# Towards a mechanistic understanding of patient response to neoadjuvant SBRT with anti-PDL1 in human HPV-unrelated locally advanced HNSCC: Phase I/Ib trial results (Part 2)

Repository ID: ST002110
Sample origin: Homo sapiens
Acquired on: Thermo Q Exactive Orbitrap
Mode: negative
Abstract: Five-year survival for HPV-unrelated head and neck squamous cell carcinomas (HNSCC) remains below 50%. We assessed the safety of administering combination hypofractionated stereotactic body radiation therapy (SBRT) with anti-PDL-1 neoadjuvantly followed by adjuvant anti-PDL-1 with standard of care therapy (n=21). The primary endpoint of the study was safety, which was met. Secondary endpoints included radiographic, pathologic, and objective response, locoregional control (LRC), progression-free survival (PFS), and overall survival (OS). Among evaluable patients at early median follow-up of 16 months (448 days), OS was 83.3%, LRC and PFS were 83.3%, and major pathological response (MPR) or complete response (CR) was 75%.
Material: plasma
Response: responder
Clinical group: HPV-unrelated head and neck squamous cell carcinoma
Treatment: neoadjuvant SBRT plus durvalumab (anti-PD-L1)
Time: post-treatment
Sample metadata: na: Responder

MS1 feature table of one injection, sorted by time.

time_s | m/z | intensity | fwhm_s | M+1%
236 | 202.928 | 1.3e4 | 10 | -
236 | 336.795 | 9.5e3 | 9 | -
236 | 116.981 | 9.3e3 | 2 | -
236 | 365.003 | 8.3e3 | 8 | -
236 | 294.831 | 1.5e5 | 7 | 26
236 | 138.889 | 7.0e4 | 11 | -
236 | 217.853 | 6.5e4 | 10 | -
236 | 346.993 | 5.3e4 | 26 | -
236 | 161.099 | 5.0e4 | 13 | -
236 | 199.170 | 4.3e4 | 13 | -
236 | 200.949 | 3.3e4 | 10 | -
236 | 294.993 | 2.3e4 | 8 | -
236 | 292.837 | 1.9e4 | 7 | -
236 | 161.912 | 1.6e4 | 10 | -
236 | 337.796 | 1.6e4 | 12 | -
236 | 98.965 | 1.5e4 | 14 | -
236 | 234.819 | 1.5e4 | 6 | -
236 | 80.010 | 1.4e4 | 16 | -
236 | 176.894 | 1.3e4 | 10 | -
236 | 306.857 | 1.3e4 | 7 | -
236 | 273.942 | 9.8e3 | 4 | -
236 | 140.964 | 9.7e3 | 3 | -
236 | 244.939 | 4.8e4 | 9 | -
236 | 184.954 | 4.0e4 | 9 | -
237 | 214.859 | 2.7e4 | 12 | -
237 | 339.796 | 1.2e4 | 8 | -
237 | 342.798 | 1.0e4 | 7 | -
237 | 158.054 | 9.1e3 | 3 | -
237 | 218.852 | 1.4e4 | 8 | -
238 | 66.016 | 7.8e4 | 20 | -
238 | 174.946 | 3.7e4 | 29 | -
238 | 138.895 | 1.4e4 | 12 | -
238 | 134.058 | 9.9e3 | 3 | -
238 | 351.997 | 7.0e3 | 4 | -
238 | 66.010 | 1.7e4 | 16 | -
238 | 94.970 | 8.4e3 | 8 | -
238 | 87.027 | 6.9e3 | 3 | -
238 | 340.796 | 2.3e4 | 11 | -
238 | 338.795 | 1.9e4 | 9 | -
238 | 158.949 | 1.1e4 | 9 | -
238 | 177.902 | 7.5e3 | 4 | -
239 | 334.797 | 1.4e4 | 9 | -
239 | 116.078 | 9.9e3 | 3 | -
240 | 344.999 | 1.1e4 | 7 | -
241 | 232.978 | 1.2e4 | 24 | -
241 | 505.988 | 1.9e4 | 14 | -
241 | 174.886 | 1.4e4 | 22 | -
241 | 348.001 | 1.6e5 | 22 | 6
241 | 192.910 | 5.8e4 | 15 | -
241 | 426.022 | 2.7e4 | 30 | -
241 | 207.105 | 1.9e4 | 18 | -
241 | 152.082 | 1.5e4 | 23 | -
241 | 291.083 | 1.4e4 | 18 | -
241 | 103.029 | 1.3e4 | 23 | -
241 | 140.001 | 1.1e4 | 10 | -
241 | 264.952 | 1.0e4 | 5 | -
241 | 144.974 | 9.9e3 | 7 | -
241 | 97.028 | 9.7e3 | 7 | -
241 | 132.038 | 9.3e3 | 5 | -
241 | 110.969 | 8.1e3 | 7 | -
241 | 130.058 | 8.0e3 | 5 | -
242 | 146.054 | 1.9e4 | 9 | -
242 | 210.925 | 1.7e4 | 23 | -
242 | 117.002 | 1.6e4 | 23 | -
242 | 144.110 | 9.7e3 | 4 | -
242 | 158.054 | 9.0e3 | 9 | -
242 | 216.012 | 9.8e3 | 7 | -
242 | 128.070 | 8.3e3 | 6 | -
243 | 124.058 | 1.4e4 | 23 | -
243 | 162.077 | 1.3e4 | 19 | -
243 | 111.044 | 8.9e3 | 4 | -
244 | 178.972 | 1.8e4 | 17 | -
244 | 129.018 | 1.7e4 | 12 | -
244 | 108.038 | 1.2e4 | 12 | -
244 | 122.966 | 1.8e4 | 8 | -
244 | 185.046 | 8.9e3 | 3 | -
245 | 169.051 | 1.6e4 | 24 | -
245 | 219.088 | 1.2e4 | 17 | -
245 | 182.988 | 1.1e4 | 9 | -
245 | 200.057 | 1.0e4 | 9 | -
245 | 148.050 | 1.8e5 | 16 | 7
245 | 131.035 | 1.4e5 | 9 | 6
245 | 163.061 | 1.2e5 | 13 | 9
245 | 176.983 | 1.0e5 | 13 | -
245 | 100.984 | 9.6e4 | 15 | -
245 | 162.066 | 7.7e4 | 13 | -
245 | 175.061 | 7.0e4 | 13 | -
245 | 104.024 | 6.9e4 | 20 | -
245 | 135.055 | 5.2e4 | 16 | -
245 | 178.061 | 4.5e4 | 16 | -
245 | 146.035 | 4.4e4 | 20 | -
245 | 116.971 | 3.8e4 | 11 | -
245 | 207.926 | 3.6e4 | 24 | -
245 | 138.909 | 3.5e4 | 9 | -
245 | 181.008 | 3.5e4 | 9 | -
245 | 204.970 | 3.4e4 | 7 | -
245 | 107.037 | 3.2e4 | 17 | -
245 | 117.044 | 3.2e4 | 19 | -
245 | 190.072 | 3.1e4 | 9 | -
245 | 193.072 | 3.1e4 | 16 | -
245 | 202.073 | 3.0e4 | 11 | -
245 | 96.044 | 2.3e4 | 27 | -
245 | 191.056 | 2.3e4 | 14 | -
245 | 143.035 | 2.2e4 | 13 | -
245 | 198.965 | 2.1e4 | 10 | -
245 | 180.925 | 2.1e4 | 7 | -
245 | 108.044 | 2.0e4 | 24 | -
245 | 214.073 | 2.0e4 | 10 | -
245 | 94.924 | 2.0e4 | 14 | -
245 | 168.077 | 1.9e4 | 13 | -
245 | 210.078 | 1.9e4 | 8 | -
245 | 191.093 | 1.8e4 | 12 | -
245 | 369.982 | 1.8e4 | 12 | -
245 | 228.931 | 1.7e4 | 8 | -
245 | 176.082 | 1.6e4 | 12 | -
245 | 129.044 | 1.6e4 | 22 | -
245 | 246.981 | 1.6e4 | 7 | -
245 | 112.050 | 1.5e4 | 13 | -
245 | 118.968 | 1.4e4 | 10 | -
245 | 190.061 | 1.4e4 | 17 | -
245 | 154.927 | 1.4e4 | 21 | -
245 | 204.088 | 1.3e4 | 14 | -
245 | 207.088 | 1.3e4 | 15 | -
245 | 196.062 | 1.2e4 | 13 | -
245 | 230.104 | 1.2e4 | 12 | -
245 | 188.093 | 1.2e4 | 15 | -
245 | 142.948 | 1.2e4 | 6 | -
245 | 199.062 | 1.1e4 | 11 | -
245 | 149.071 | 1.1e4 | 17 | -
245 | 243.099 | 1.1e4 | 11 | -
245 | 155.035 | 1.1e4 | 12 | -
245 | 156.964 | 1.1e4 | 6 | -
245 | 172.070 | 9.2e3 | 6 | -
245 | 232.083 | 8.8e3 | 8 | -
245 | 237.089 | 8.5e3 | 8 | -
245 | 270.942 | 8.3e3 | 4 | -
246 | 140.985 | 1.8e5 | 22 | -
246 | 99.005 | 1.7e5 | 15 | -
246 | 134.972 | 1.4e5 | 13 | -
246 | 152.977 | 8.3e4 | 9 | -
246 | 102.955 | 6.7e4 | 11 | -
246 | 149.046 | 5.9e4 | 14 | -
246 | 166.993 | 5.6e4 | 9 | -
246 | 213.001 | 5.5e4 | 13 | -
246 | 115.029 | 3.6e4 | 25 | -
246 | 152.938 | 3.1e4 | 15 | -
246 | 144.922 | 3.1e4 | 12 | -
246 | 232.965 | 3.1e4 | 8 | -
246 | 254.961 | 2.8e4 | 13 | -
246 | 92.926 | 2.7e4 | 13 | -
246 | 188.938 | 2.6e4 | 7 | -
246 | 151.061 | 2.5e4 | 14 | -
246 | 156.954 | 2.3e4 | 7 | -
246 | 194.988 | 2.3e4 | 8 | -
246 | 178.902 | 2.3e4 | 9 | -
246 | 174.066 | 2.2e4 | 14 | -
246 | 119.043 | 1.8e4 | 16 | -
246 | 118.950 | 1.7e4 | 18 | -
246 | 220.913 | 1.7e4 | 10 | -
246 | 150.961 | 1.7e4 | 6 | -
246 | 238.833 | 1.7e4 | 18 | -
246 | 166.956 | 1.6e4 | 6 | -
246 | 76.957 | 1.5e4 | 16 | -
246 | 122.071 | 1.5e4 | 22 | -
246 | 160.062 | 1.3e4 | 22 | -
246 | 123.066 | 1.3e4 | 15 | -
246 | 178.962 | 1.3e4 | 7 | -
246 | 128.979 | 1.2e4 | 10 | -
246 | 172.051 | 1.2e4 | 13 | -
246 | 163.967 | 1.1e4 | 11 | -
246 | 181.072 | 1.1e4 | 16 | -
246 | 157.011 | 1.1e4 | 13 | -
246 | 125.071 | 1.1e4 | 5 | -
246 | 144.044 | 1.1e4 | 9 | -
246 | 280.989 | 1.0e4 | 13 | -
246 | 170.046 | 1.0e4 | 7 | -
246 | 295.004 | 9.7e3 | 7 | -
246 | 215.093 | 9.6e3 | 10 | -
246 | 184.874 | 9.3e3 | 3 | -
246 | 229.084 | 8.7e3 | 2 | -
246 | 162.959 | 5.9e4 | 6 | -
246 | 218.949 | 5.3e4 | 5 | -
246 | 160.050 | 4.5e4 | 14 | -
246 | 190.954 | 4.2e4 | 8 | -
246 | 187.062 | 3.7e4 | 14 | -
246 | 156.920 | 3.5e4 | 26 | -
246 | 184.949 | 2.7e4 | 10 | -
246 | 206.897 | 2.1e4 | 10 | -
246 | 131.043 | 2.0e4 | 12 | -
246 | 153.066 | 1.9e4 | 22 | -
246 | 194.939 | 1.6e4 | 14 | -
246 | 115.989 | 1.6e4 | 24 | -
246 | 188.057 | 1.5e4 | 15 | -
246 | 434.724 | 1.4e4 | 20 | -
246 | 234.983 | 1.4e4 | 11 | -
246 | 203.057 | 1.4e4 | 14 | -
246 | 209.004 | 1.3e4 | 7 | -
246 | 151.069 | 1.2e4 | 18 | -
246 | 222.936 | 1.2e4 | 10 | -
246 | 164.963 | 1.0e4 | 10 | -
246 | 190.887 | 9.2e3 | 21 | -
246 | 219.175 | 8.8e3 | 7 | -
246 | 208.072 | 7.5e3 | 3 | -
247 | 216.088 | 2.2e4 | 13 | -
247 | 208.920 | 1.1e4 | 6 | -
247 | 272.958 | 7.9e3 | 4 | -
247 | 164.977 | 1.5e4 | 8 | -
247 | 111.055 | 3.9e4 | 30 | -
247 | 74.960 | 3.7e4 | 15 | -
247 | 164.956 | 3.3e4 | 12 | -
247 | 128.958 | 2.0e4 | 10 | -
247 | 180.972 | 1.9e4 | 9 | -
247 | 136.897 | 1.5e4 | 11 | -
247 | 139.061 | 1.2e4 | 21 | -
247 | 176.057 | 1.1e4 | 14 | -
248 | 240.945 | 2.2e4 | 16 | -
248 | 228.088 | 1.5e4 | 17 | -
248 | 126.066 | 9.9e3 | 8 | -
248 | 123.007 | 8.2e3 | 3 | -
249 | 111.038 | 9.0e3 | 11 | -
249 | 184.915 | 1.4e4 | 11 | -
250 | 123.038 | 1.3e4 | 19 | -
250 | 145.061 | 8.3e3 | 27 | -
250 | 145.097 | 7.9e3 | 10 | -
250 | 209.067 | 7.3e3 | 21 | -
250 | 125.071 | 6.7e3 | 4 | -
251 | 121.039 | 1.1e5 | 17 | -
251 | 166.061 | 4.7e4 | 17 | -
251 | 231.937 | 3.4e4 | 12 | -
251 | 179.056 | 2.9e4 | 17 | -
251 | 137.045 | 2.6e4 | 17 | -
251 | 176.046 | 1.8e4 | 17 | -
251 | 158.035 | 1.5e4 | 16 | -
251 | 154.935 | 1.3e4 | 14 | -
251 | 248.978 | 8.1e3 | 4 | -
251 | 208.072 | 7.3e3 | 4 | -
251 | 196.868 | 6.4e3 | 5 | -
251 | 189.041 | 6.3e3 | 5 | -
251 | 155.035 | 8.7e3 | 4 | -
252 | 167.056 | 1.4e4 | 14 | -
252 | 142.061 | 1.2e4 | 12 | -
252 | 196.072 | 1.1e4 | 13 | -
252 | 111.044 | 7.2e3 | 4 | -
253 | 170.046 | 5.8e3 | 8 | -
253 | 115.002 | 1.1e4 | 4 | -
254 | 118.028 | 7.4e3 | 12 | -
254 | 346.055 | 7.5e3 | 12 | -
254 | 134.046 | 7.1e3 | 3 | -
255 | 253.217 | 6.9e3 | 5 | -
255 | 155.946 | 7.0e3 | 22 | -
256 | 98.011 | 6.2e3 | 4 | -
257 | 96.976 | 3.0e4 | 2 | -
257 | 116.070 | 8.5e3 | 17 | -
257 | 140.070 | 7.5e3 | 5 | -
257 | 130.086 | 7.1e3 | 4 | -
257 | 189.041 | 7.0e3 | 3 | -
257 | 163.050 | 6.5e3 | 10 | -
257 | 123.007 | 6.2e3 | 14 | -
257 | 344.998 | 6.2e3 | 6 | -
257 | 402.994 | 5.9e3 | 9 | -
257 | 75.027 | 5.5e3 | 3 | -
257 | 248.978 | 5.4e3 | 3 | -
257 | 131.045 | 1.0e4 | 9 | -
257 | 118.941 | 5.9e3 | 4 | -
257 | 150.001 | 5.9e3 | 13 | -
259 | 96.976 | 2.4e4 | 4 | -
259 | 115.002 | 9.7e3 | 4 | -
259 | 142.061 | 7.7e3 | 4 | -
259 | 201.077 | 7.5e3 | 11 | -
259 | 171.076 | 6.1e3 | 7 | -
259 | 153.054 | 5.8e3 | 7 | -
259 | 166.025 | 5.5e3 | 5 | -
259 | 120.895 | 5.4e3 | 3 | -
259 | 338.989 | 4.9e3 | 10 | -
259 | 299.958 | 4.5e3 | 4 | -
260 | 154.086 | 5.2e3 | 9 | -
261 | 115.001 | 8.2e3 | 9 | -
261 | 131.045 | 6.7e3 | 3 | -
262 | 124.998 | 9.1e3 | 34 | -
262 | 145.014 | 7.9e3 | 9 | -
262 | 100.014 | 5.6e3 | 18 | -
262 | 105.029 | 4.4e3 | 6 | -
263 | 144.019 | 7.7e3 | 16 | -
263 | 198.905 | 6.8e3 | 6 | -
263 | 133.014 | 6.6e3 | 7 | -
263 | 172.141 | 6.4e3 | 18 | -
263 | 203.092 | 5.8e3 | 11 | -
263 | 83.049 | 4.9e3 | 4 | -
263 | 118.898 | 2.0e4 | 20 | -
263 | 173.056 | 6.5e3 | 7 | -
263 | 138.055 | 6.0e3 | 18 | -
263 | 130.058 | 4.9e3 | 5 | -
264 | 154.935 | 5.9e3 | 27 | -
264 | 212.849 | 5.4e3 | 14 | -
264 | 124.002 | 5.4e3 | 4 | -
264 | 178.858 | 5.0e3 | 6 | -
264 | 198.965 | 4.6e3 | 6 | -
264 | 96.976 | 2.8e4 | 8 | -
264 | 110.974 | 8.8e3 | 21 | -
264 | 111.038 | 6.9e3 | 10 | -
264 | 140.070 | 6.6e3 | 23 | -
264 | 164.082 | 6.3e3 | 3 | -
264 | 124.058 | 6.3e3 | 36 | -
264 | 174.040 | 4.6e3 | 4 | -
264 | 94.011 | 4.6e3 | 5 | -
265 | 217.853 | 6.5e3 | 10 | -
265 | 154.013 | 6.3e3 | 14 | -
265 | 172.105 | 5.6e3 | 3 | -
265 | 130.956 | 6.0e3 | 10 | -
265 | 76.011 | 5.4e3 | 17 | -
265 | 196.072 | 4.9e3 | 2 | -
266 | 170.081 | 6.6e3 | 14 | -
266 | 131.045 | 9.6e3 | 6 | -
266 | 93.000 | 4.3e3 | 3 | -
267 | 153.041 | 5.7e3 | 3 | -
267 | 130.086 | 4.5e3 | 8 | -
267 | 184.915 | 5.2e3 | 4 | -
267 | 93.019 | 4.8e3 | 8 | -
267 | 153.054 | 4.4e3 | 4 | -
267 | 108.008 | 4.3e3 | 2 | -
267 | 190.910 | 4.2e3 | 3 | -
268 | 180.859 | 7.9e3 | 23 | -
268 | 120.895 | 6.5e3 | 36 | -
268 | 142.995 | 5.4e3 | 3 | -
268 | 153.091 | 4.8e3 | 6 | -
269 | 75.027 | 5.7e3 | 9 | -
269 | 130.094 | 5.3e3 | 7 | -
269 | 157.024 | 4.7e3 | 3 | -
269 | 177.967 | 4.3e3 | 4 | -
269 | 161.082 | 4.2e3 | 3 | -
269 | 119.043 | 4.1e3 | 3 | -
270 | 131.045 | 8.5e3 | 3 | -
270 | 102.063 | 5.3e3 | 7 | -
270 | 163.025 | 5.2e3 | 4 | -
271 | 196.072 | 4.3e3 | 4 | -
271 | 79.016 | 5.5e3 | 23 | -
271 | 121.014 | 5.4e3 | 4 | -
272 | 128.009 | 5.1e3 | 3 | -
272 | 143.035 | 7.8e3 | 9 | -
272 | 130.086 | 5.7e3 | 8 | -
272 | 118.028 | 5.2e3 | 12 | -
272 | 134.023 | 5.1e3 | 7 | -
272 | 130.956 | 3.9e3 | 4 | -
274 | 172.105 | 6.2e3 | 8 | -
274 | 144.065 | 5.9e3 | 2 | -
274 | 163.966 | 4.2e3 | 8 | -
274 | 156.029 | 4.0e3 | 4 | -
274 | 131.035 | 2.1e4 | 10 | -
274 | 131.045 | 1.0e4 | 7 | -
274 | 190.928 | 7.4e3 | 16 | -
274 | 162.018 | 5.7e3 | 17 | -
274 | 176.935 | 5.7e3 | 6 | -
274 | 118.950 | 5.4e3 | 6 | -
274 | 338.988 | 5.0e3 | 5 | -
274 | 166.025 | 5.0e3 | 9 | -
274 | 181.072 | 4.9e3 | 14 | -
274 | 292.945 | 4.0e3 | 2 | -
275 | 96.976 | 2.1e4 | 16 | -
275 | 110.969 | 5.8e3 | 4 | -
275 | 144.044 | 5.6e3 | 7 | -
275 | 105.029 | 4.7e3 | 8 | -
275 | 188.057 | 4.6e3 | 6 | -
275 | 75.027 | 4.6e3 | 4 | -
275 | 150.961 | 4.5e3 | 5 | -
275 | 111.038 | 4.5e3 | 5 | -
275 | 127.995 | 5.0e3 | 2 | -
276 | 148.039 | 4.7e3 | 5 | -
276 | 93.019 | 4.0e3 | 3 | -
277 | 93.000 | 5.3e3 | 23 | -
277 | 145.014 | 8.2e3 | 3 | -
277 | 133.014 | 5.5e3 | 4 | -
277 | 148.014 | 5.4e3 | 17 | -
278 | 157.024 | 5.3e3 | 6 | -
278 | 155.035 | 4.0e3 | 8 | -
279 | 158.046 | 6.2e3 | 9 | -
279 | 206.897 | 5.4e3 | 12 | -
279 | 218.963 | 4.1e3 | 7 | -
279 | 131.035 | 1.6e4 | 2 | -
279 | 190.928 | 7.5e3 | 10 | -
279 | 119.946 | 5.4e3 | 8 | -
279 | 142.061 | 5.4e3 | 13 | -
279 | 178.962 | 4.9e3 | 12 | -
279 | 152.082 | 4.7e3 | 4 | -
279 | 269.212 | 4.4e3 | 8 | -
279 | 165.066 | 4.2e3 | 3 | -
280 | 131.045 | 9.8e3 | 6 | -
280 | 136.897 | 7.7e3 | 4 | -
280 | 173.056 | 5.6e3 | 14 | -
280 | 164.082 | 5.2e3 | 8 | -
280 | 142.995 | 5.1e3 | 4 | -
280 | 127.995 | 5.1e3 | 11 | -
280 | 116.070 | 4.6e3 | 6 | -
280 | 311.013 | 4.6e3 | 6 | -
280 | 208.072 | 4.2e3 | 4 | -
280 | 253.217 | 3.9e3 | 3 | -
280 | 108.008 | 3.9e3 | 7 | -
280 | 180.859 | 6.8e3 | 19 | -
280 | 125.927 | 6.5e3 | 7 | -
280 | 209.067 | 5.6e3 | 12 | -
280 | 150.001 | 5.3e3 | 13 | -
